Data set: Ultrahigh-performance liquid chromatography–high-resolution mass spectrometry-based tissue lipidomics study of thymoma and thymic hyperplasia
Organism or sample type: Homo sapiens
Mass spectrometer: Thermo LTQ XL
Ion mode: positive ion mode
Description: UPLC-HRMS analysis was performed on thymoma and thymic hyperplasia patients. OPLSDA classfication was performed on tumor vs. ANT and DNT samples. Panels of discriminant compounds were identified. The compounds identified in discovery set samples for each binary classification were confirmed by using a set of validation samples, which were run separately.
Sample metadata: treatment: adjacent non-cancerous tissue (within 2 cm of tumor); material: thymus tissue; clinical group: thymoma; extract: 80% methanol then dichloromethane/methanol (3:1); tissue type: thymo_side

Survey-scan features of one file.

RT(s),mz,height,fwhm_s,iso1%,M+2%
704,864.643,1.5e4,17,-,-
705,788.557,2.3e4,20,-,-
705,811.719,6.4e3,7,-,-
706,829.596,1.1e4,15,48,-
706,781.616,8.6e3,16,52,-
707,788.591,5.4e4,11,67,23
707,865.647,9.6e3,17,-,-
708,196.760,1.5e4,15,-,-
708,760.615,7.9e3,15,-,-
708,905.585,7.4e3,20,-,-
708,946.767,6.5e3,30,-,-
709,788.581,7.6e4,16,48,16
709,811.631,1.9e4,16,55,-
709,788.723,1.6e4,10,43,-
709,788.706,1.6e4,18,-,-
709,812.715,7.8e3,13,-,-
709,788.883,7.1e3,13,-,-
709,972.568,6.7e3,21,-,-
709,788.355,6.6e3,4,-,-
709,794.617,6.2e3,37,-,-
710,788.652,7.7e4,17,40,11
710,789.581,3.0e4,10,28,-
710,798.587,2.6e4,16,-,-
710,788.536,2.1e4,17,62,-
710,811.596,1.6e4,20,57,-
710,788.499,1.4e4,19,43,-
711,273.493,9.6e3,10,-,-
711,787.615,6.4e3,17,-,-
712,810.595,4.7e4,20,37,19
712,838.628,4.4e4,17,-,-
712,197.156,1.6e4,21,14,-
712,762.644,1.6e4,10,-,-
712,789.570,1.6e4,13,-,-
712,840.633,1.0e4,7,-,-
712,197.407,7.9e3,20,-,-
713,904.581,1.4e4,18,-,-
713,198.657,9.6e3,16,-,-
713,788.903,8.5e3,6,49,-
713,788.857,7.4e3,11,-,-
713,788.939,7.0e3,13,-,-
